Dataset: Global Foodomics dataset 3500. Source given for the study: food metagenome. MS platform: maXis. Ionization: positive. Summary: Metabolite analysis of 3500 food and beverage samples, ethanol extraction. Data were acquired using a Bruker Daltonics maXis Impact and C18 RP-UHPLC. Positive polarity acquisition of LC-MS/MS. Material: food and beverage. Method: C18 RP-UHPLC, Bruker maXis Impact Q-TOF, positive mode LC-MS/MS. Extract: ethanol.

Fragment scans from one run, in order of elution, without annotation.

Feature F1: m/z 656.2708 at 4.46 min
147.0441  11; 151.0405  9; 175.0394  3; 179.0708  13; 195.0652  100; 196.0690  11; 207.0655  32; 208.0685  5; 403.1386  6; 597.1969  13; 598.1998  4; 656.2692  22

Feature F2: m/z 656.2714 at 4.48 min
119.0499  2; 147.0449  8; 151.0399  7; 175.0395  3; 179.0715  14; 195.0653  100; 196.0689  12; 207.0656  29; 208.0693  4; 403.1377  5; 597.1995  8; 598.2031  3; 656.2712  12

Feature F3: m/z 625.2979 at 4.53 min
393.9722  3; 413.9778  2; 455.9883  3; 475.9933  3; 477.9880  5; 540.0066  13; 541.0077  2; 558.0161  4; 622.0290  100; 623.0322  26

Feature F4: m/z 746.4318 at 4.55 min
113.0601  17; 121.1038  3; 145.0450  5; 209.1208  4; 251.0887  5; 255.2071  5; 277.1840  5; 345.2427  20; 346.2450  6; 347.2605  4; 365.1042  5; 406.3307  11; 436.2820  5; 622.0275  4; 743.4480  7; 746.4311  100

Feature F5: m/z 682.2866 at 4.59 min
147.0444  9; 175.0391  3; 177.0550  4; 179.0702  11; 207.0654  29; 208.0684  3; 221.0810  100; 222.0845  13; 403.1396  5; 623.2126  16; 624.2166  6; 682.2866  19

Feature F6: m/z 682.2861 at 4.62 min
147.0439  10; 175.0396  3; 177.0546  4; 179.0706  12; 207.0653  28; 208.0690  4; 221.0809  100; 222.0842  13; 403.1391  4; 623.2126  13; 624.2155  5; 682.2868  13

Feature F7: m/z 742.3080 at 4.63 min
177.0547  6; 207.0661  21; 208.0677  3; 209.0801  9; 251.0917  100; 252.0950  15; 433.1486  4; 683.2307  4; 684.2354  3; 742.3083  16

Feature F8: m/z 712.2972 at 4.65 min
147.0439  7; 175.0391  3; 179.0702  10; 207.0654  26; 208.0686  3; 251.0912  100; 252.0949  15; 253.0961  2; 403.1389  6; 653.2237  6; 654.2256  2; 712.2969  18

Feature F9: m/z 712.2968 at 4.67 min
147.0441  5; 175.0392  2; 179.0702  7; 207.0650  20; 208.0684  3; 251.0913  100; 252.0947  15; 403.1382  4; 653.2230  3; 712.2966  13

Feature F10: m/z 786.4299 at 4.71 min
84.0822  7; 105.0713  4; 121.1019  3; 124.1120  7; 144.1029  16; 177.0561  3; 189.1635  3; 205.1924  4; 306.1550  8; 442.3323  4; 450.1979  17; 466.1945  12; 467.1932  3; 468.2076  100; 469.2102  23; 470.2132  4; 784.4440  7; 786.4268  98

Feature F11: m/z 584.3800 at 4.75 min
109.1041  6; 113.0596  47; 121.1002  6; 201.1420  9; 202.1079  5; 209.1193  6; 277.1798  6; 345.2440  28; 346.2451  11; 406.3362  6; 407.3392  5; 558.0206  11; 582.2349  14; 584.3793  100

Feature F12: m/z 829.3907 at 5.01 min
120.0812  4; 146.0602  4; 250.1548  100; 251.1589  13; 293.1290  5; 310.1920  9; 312.2052  6; 338.1872  14; 339.1916  4; 356.1966  13; 357.1983  4; 365.1083  4; 429.1831  3; 474.2006  5; 475.2109  4; 723.3502  9; 724.3596  3; 829.3915  47

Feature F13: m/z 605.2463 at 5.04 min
85.0304  7; 219.0171  15; 219.0790  7; 237.0259  9; 261.0294  20; 261.1095  10; 275.1093  10; 279.0392  100; 280.0430  9; 321.0459  25; 335.0607  13; 365.1078  24; 389.0329  18; 407.0501  7; 413.0724  8; 451.0984  8; 467.0736  12; 489.2554  12

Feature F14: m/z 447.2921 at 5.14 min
149.0599  11; 261.1107  3; 447.2921  100

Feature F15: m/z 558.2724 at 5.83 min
161.0610  3; 167.0713  3; 181.0865  11; 193.0860  100; 194.0894  13

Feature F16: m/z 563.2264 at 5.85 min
193.0878  6; 548.2023  5; 561.2056  22; 563.2272  100

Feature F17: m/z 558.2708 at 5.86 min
167.0706  20; 181.0881  9; 193.0862  82; 194.0890  9; 205.0854  3; 207.1024  3; 279.0298  3; 293.1190  3; 319.1181  37; 320.1190  7; 321.1175  6; 353.1373  5; 354.1502  4; 365.1061  4; 370.1385  4; 385.1648  100; 386.1679  23; 387.1738  4

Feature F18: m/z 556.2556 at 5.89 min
153.0550  4; 167.0704  23; 168.0738  3; 181.0862  4; 193.0876  5; 319.1172  36; 320.1209  8; 321.1169  3; 325.1423  3; 353.1396  11; 354.1431  4; 356.1242  2; 359.1479  3; 370.1426  3; 385.1647  100; 386.1674  22; 387.1689  4

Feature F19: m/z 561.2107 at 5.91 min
193.0862  11; 194.0910  5; 365.1054  6; 386.1621  6; 387.1737  8; 546.1855  4; 561.2092  100

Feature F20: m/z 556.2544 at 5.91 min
123.1175  4; 153.0510  6; 167.0711  34; 181.0849  9; 193.0870  8; 205.0852  14; 319.1169  47; 320.1210  7; 321.1212  7; 353.1366  11; 354.1426  5; 359.1501  13; 360.1570  5; 365.1042  6; 370.1427  5; 385.1653  100; 386.1685  30; 387.1707  4

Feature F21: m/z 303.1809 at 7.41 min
121.0136  21; 137.0105  29; 153.0046  46; 154.0038  5; 154.9912  5; 155.0202  26; 156.9963  7; 171.0140  100; 172.0146  7; 221.1034  15; 237.0984  15; 303.1834  8

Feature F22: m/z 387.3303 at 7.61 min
82.0663  5; 86.0979  9; 125.0010  14; 149.0166  3; 184.0394  7; 184.0732  100; 185.0765  5; 236.2367  61; 237.2416  10; 250.2546  10

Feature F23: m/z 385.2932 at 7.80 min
86.0984  6; 125.0002  18; 184.0733  100; 185.0804  3; 236.2372  68; 237.2401  10; 250.2505  5; 264.2708  3; 385.2928  64

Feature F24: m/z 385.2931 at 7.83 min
86.0981  7; 125.0000  18; 184.0738  100; 185.0766  8; 236.2370  75; 237.2409  7; 250.2544  8; 264.2699  4; 385.2913  22

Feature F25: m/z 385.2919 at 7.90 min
86.0975  6; 125.0001  21; 184.0733  100; 236.2377  50; 237.2407  12; 250.2518  10; 251.2563  3; 264.2749  3; 354.3731  4; 385.2914  29

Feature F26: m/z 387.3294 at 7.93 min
86.0976  5; 104.1086  2; 124.9999  16; 184.0728  100; 185.0769  6; 236.1883  3; 236.2385  59; 237.2397  10; 250.2507  6; 251.2570  4; 264.2691  6; 354.3726  2; 385.2664  2

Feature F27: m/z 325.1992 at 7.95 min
186.2213  100; 325.1991  82

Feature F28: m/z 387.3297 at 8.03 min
86.0992  3; 124.9995  18; 184.0734  100; 185.0763  5; 236.2369  47; 237.2414  10; 238.2457  2; 250.2541  7; 251.2541  2; 354.3751  5

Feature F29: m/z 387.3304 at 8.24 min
86.0963  6; 124.9993  15; 184.0735  100; 185.0765  5; 236.2368  63; 237.2404  10; 250.2489  6; 251.2564  3; 264.2671  4; 354.3729  4

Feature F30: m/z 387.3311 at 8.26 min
86.0968  4; 125.0001  16; 184.0728  100; 185.0740  5; 236.2373  59; 237.2420  10; 250.2540  7; 264.2662  2

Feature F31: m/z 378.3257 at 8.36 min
86.0971  6; 124.9991  14; 184.0738  100; 236.2368  55; 237.2415  7; 250.2521  7; 264.2682  4

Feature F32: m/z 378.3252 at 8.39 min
86.0985  8; 125.0013  11; 184.0735  100; 185.0736  5; 236.2362  61; 237.2339  6; 250.2532  10

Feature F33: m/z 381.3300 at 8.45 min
124.9999  8; 129.0487  38; 145.0427  15; 184.0739  84; 185.0748  8; 236.2361  24; 237.2402  10; 347.2930  5; 363.3169  19; 365.2991  9; 381.3304  100

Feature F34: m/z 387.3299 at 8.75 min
86.0984  5; 125.0001  13; 184.0733  100; 185.0762  8; 236.2372  69; 237.2398  11; 250.2519  7; 264.2667  3; 354.3789  3

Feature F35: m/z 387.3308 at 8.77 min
82.0671  2; 86.0967  3; 124.9998  13; 184.0730  100; 185.0758  8; 236.2373  62; 237.2413  10; 250.2533  6; 354.3756  3

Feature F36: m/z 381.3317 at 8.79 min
124.9996  8; 184.0733  100; 185.0782  13; 236.2374  46; 237.2413  16; 264.2710  5

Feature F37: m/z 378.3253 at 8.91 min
86.0986  5; 121.1022  5; 125.0020  12; 184.0725  100; 185.0743  8; 236.2382  54; 237.2404  12; 250.2519  7; 264.2670  5; 354.3723  5

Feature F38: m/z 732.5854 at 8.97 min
184.0738  100; 185.0744  15; 265.2526  9; 307.3030  5; 308.2999  5; 309.2923  5; 337.2769  5; 339.2935  26; 340.2957  6; 589.5469  5; 591.5710  79; 592.5768  39; 593.5782  8; 664.6235  6

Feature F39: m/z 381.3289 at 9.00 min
86.0970  10; 124.9990  21; 184.0737  100; 185.0747  9; 236.1965  5; 236.2387  39; 237.2408  32; 250.2559  6

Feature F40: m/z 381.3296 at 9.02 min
104.1092  5; 124.9967  7; 184.0728  100; 185.0739  10; 236.2378  41; 237.2420  11

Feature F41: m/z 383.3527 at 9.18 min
109.1010  34; 110.1038  7; 124.9999  13; 184.0734  100; 185.0771  4; 236.2379  43; 237.2421  6; 250.2559  6

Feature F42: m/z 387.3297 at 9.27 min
86.0970  7; 124.9998  13; 184.0736  100; 185.0768  5; 236.1882  2; 236.2382  63; 237.2396  11; 250.2525  8; 354.3704  2

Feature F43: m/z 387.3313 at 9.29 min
82.0671  2; 86.0984  6; 125.0003  17; 184.0736  100; 185.0751  7; 236.2378  59; 237.2405  11; 250.2534  8; 354.3712  4

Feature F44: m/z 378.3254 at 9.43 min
86.0969  4; 125.0013  12; 184.0732  100; 185.0778  10; 236.2365  60; 237.2455  6; 250.2536  5; 354.3671  3

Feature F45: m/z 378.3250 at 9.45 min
86.0984  9; 96.0847  4; 124.9997  11; 184.0733  100; 185.0794  8; 236.2360  60; 237.2420  8; 250.2482  5; 264.2755  4; 354.3701  4

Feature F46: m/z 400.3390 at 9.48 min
86.0971  6; 125.0003  13; 184.0733  100; 185.0742  4; 262.2539  26; 263.2568  10; 264.2694  26; 354.3792  3

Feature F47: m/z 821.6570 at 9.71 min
86.0967  4; 124.9989  2; 146.9815  9; 184.0735  100; 185.0768  12; 186.0786  5; 633.5064  5; 634.5162  4; 635.5299  2; 638.5853  24; 639.5847  11; 640.5920  4; 762.5748  27; 763.5815  14; 764.5822  4; 817.6308  2; 818.6531  4; 821.6550  34

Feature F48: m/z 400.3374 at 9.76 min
86.0975  5; 125.0005  9; 184.0342  2; 184.0732  100; 185.0755  7; 236.2386  5; 250.2531  5; 262.2541  38; 263.2546  7; 264.2693  21; 265.2689  3

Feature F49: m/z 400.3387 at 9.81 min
86.0965  3; 125.0013  10; 184.0731  100; 185.0773  9; 250.2541  6; 251.2456  3; 262.2531  43; 263.2586  9; 264.2677  16; 265.2681  4; 354.3787  2

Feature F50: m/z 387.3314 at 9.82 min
86.0980  5; 104.1075  2; 124.9999  12; 184.0735  100; 185.0757  5; 236.2379  58; 237.2411  8; 250.2551  7; 264.2637  3; 354.3729  3

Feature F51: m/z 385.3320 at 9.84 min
86.0979  4; 125.0008  16; 184.0738  100; 185.0797  4; 236.2362  57; 237.2394  8; 250.2571  6; 264.2710  3; 354.3718  5

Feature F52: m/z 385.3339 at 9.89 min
86.0972  7; 124.9982  12; 184.0735  100; 185.0766  5; 236.2384  53; 237.2430  7; 250.2504  6; 264.2669  9; 265.2660  2; 278.2862  2; 354.3741  4

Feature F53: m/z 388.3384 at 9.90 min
82.0660  2; 86.0973  3; 124.9995  16; 184.0737  100; 185.0768  6; 236.2379  38; 237.2417  7; 238.2426  2; 250.2526  5; 251.2551  2; 264.2681  5; 265.2758  2

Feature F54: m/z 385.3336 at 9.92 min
86.0974  5; 124.9991  15; 184.0738  100; 185.0784  3; 236.2387  38; 237.2403  6; 250.2538  4; 264.2676  5; 265.2756  3; 354.3724  4

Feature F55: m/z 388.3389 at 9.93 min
86.0978  5; 125.0002  15; 184.0735  100; 185.0768  10; 186.0755  2; 236.2373  34; 237.2405  8; 250.2551  3; 264.2693  4

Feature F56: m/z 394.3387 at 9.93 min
86.0974  5; 124.9996  6; 184.0740  100; 185.0768  6; 236.2368  3; 250.2524  5; 262.2558  5; 264.2693  42; 265.2726  13; 278.2849  6; 279.2846  2; 340.3568  4

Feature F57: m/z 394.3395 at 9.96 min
86.0979  7; 125.0000  17; 184.0726  100; 185.0747  8; 236.2374  3; 250.2529  7; 264.2682  68; 265.2720  19; 278.2821  9; 340.3610  4

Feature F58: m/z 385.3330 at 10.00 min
86.0982  3; 125.0004  10; 184.0735  100; 185.0740  3; 236.2379  28; 237.2407  4; 250.2488  2; 264.2689  10; 265.2722  5

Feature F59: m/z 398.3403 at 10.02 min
125.0010  11; 184.0734  100; 185.0757  9; 262.2527  26; 263.2484  5; 264.2678  20

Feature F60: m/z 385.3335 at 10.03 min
86.0966  5; 125.0002  11; 184.0734  100; 185.0765  4; 236.2385  20; 237.2410  4; 250.2527  4; 264.2675  13; 265.2696  4; 354.3600  2

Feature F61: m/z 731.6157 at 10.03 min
184.0732  100; 185.0748  5; 265.2555  4; 308.2936  4; 339.2916  19; 340.2943  11; 453.3916  5; 454.3924  5; 461.3634  5; 537.4942  6; 591.5728  34; 592.5615  11; 605.5462  9; 631.5672  6; 729.6018  5; 731.6168  84

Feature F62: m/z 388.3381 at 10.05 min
86.0981  5; 95.0881  2; 125.0000  12; 184.0737  100; 185.0766  8; 236.2360  16; 237.2469  2; 264.2663  6

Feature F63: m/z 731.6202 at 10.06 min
184.0732  96; 185.0742  6; 307.2999  5; 337.2759  4; 339.2888  16; 439.3754  5; 441.3809  4; 453.3936  8; 475.3742  6; 559.4714  5; 591.5707  42; 592.5748  12; 593.5912  4; 729.5980  8; 731.6189  100

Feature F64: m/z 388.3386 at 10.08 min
86.0976  6; 125.0007  13; 184.0735  100; 185.0764  6; 236.2390  15; 237.2414  4; 238.2527  2; 264.2690  4

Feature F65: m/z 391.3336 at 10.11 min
86.0991  5; 125.0005  14; 184.0740  100; 185.0762  6; 264.2691  37; 265.2728  6; 278.2841  2; 389.2531  3

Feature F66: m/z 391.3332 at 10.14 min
86.0981  6; 98.9863  2; 125.0003  12; 184.0737  100; 185.0762  9; 250.2507  2; 264.2698  32; 265.2728  5; 340.3583  2

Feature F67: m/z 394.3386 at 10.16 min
86.0975  6; 104.1082  2; 125.0004  17; 184.0740  100; 185.0768  8; 250.2518  4; 264.2677  68; 265.2723  18; 340.3554  3

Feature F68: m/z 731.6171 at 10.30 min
81.0699  2; 155.1408  3; 184.0434  2; 184.0744  38; 339.2868  7; 340.2881  3; 439.3738  3; 453.3921  8; 467.4047  3; 475.3793  6; 481.4162  2; 537.4910  3; 538.4908  3; 559.4750  3; 591.5729  9; 592.5713  6; 729.6015  3; 731.6151  100

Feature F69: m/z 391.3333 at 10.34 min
86.0976  5; 109.1016  2; 124.9998  11; 184.0733  100; 185.0780  9; 250.2528  4; 264.2686  33; 265.2648  3; 266.2726  2; 340.3611  3

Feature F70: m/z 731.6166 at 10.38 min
95.0864  3; 184.0738  41; 339.2936  9; 340.2939  3; 453.3957  8; 454.3933  5; 467.4092  3; 475.3774  5; 481.4223  3; 489.3898  3; 537.4834  7; 538.4932  3; 559.4722  3; 591.5748  6; 592.5712  3; 605.5510  4; 729.5951  4; 731.6180  100

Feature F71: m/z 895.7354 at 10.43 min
261.2207  3; 283.9994  6; 305.9809  12; 319.2255  6; 573.4932  3; 574.4940  7; 576.5082  4; 577.5245  5; 578.5219  7; 599.5010  3; 600.5069  5; 601.5179  6; 613.4781  3; 614.4825  4; 615.5085  3; 731.6152  3; 893.7158  23; 895.7369  100

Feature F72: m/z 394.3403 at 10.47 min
82.0656  3; 86.0960  5; 125.0002  11; 184.0731  100; 185.0767  6; 250.2529  6; 264.2679  55; 265.2743  12; 394.3457  2

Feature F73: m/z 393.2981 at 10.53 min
82.0681  5; 86.0963  6; 104.1095  6; 125.0000  12; 184.0735  100; 185.0751  5; 264.2705  53; 265.2720  13; 340.3549  4; 393.2995  7

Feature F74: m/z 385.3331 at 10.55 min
86.0981  6; 125.0004  22; 184.0399  5; 184.0732  100; 185.0772  9; 236.2373  18; 250.2533  5; 264.2691  21; 265.2742  5; 383.3120  5
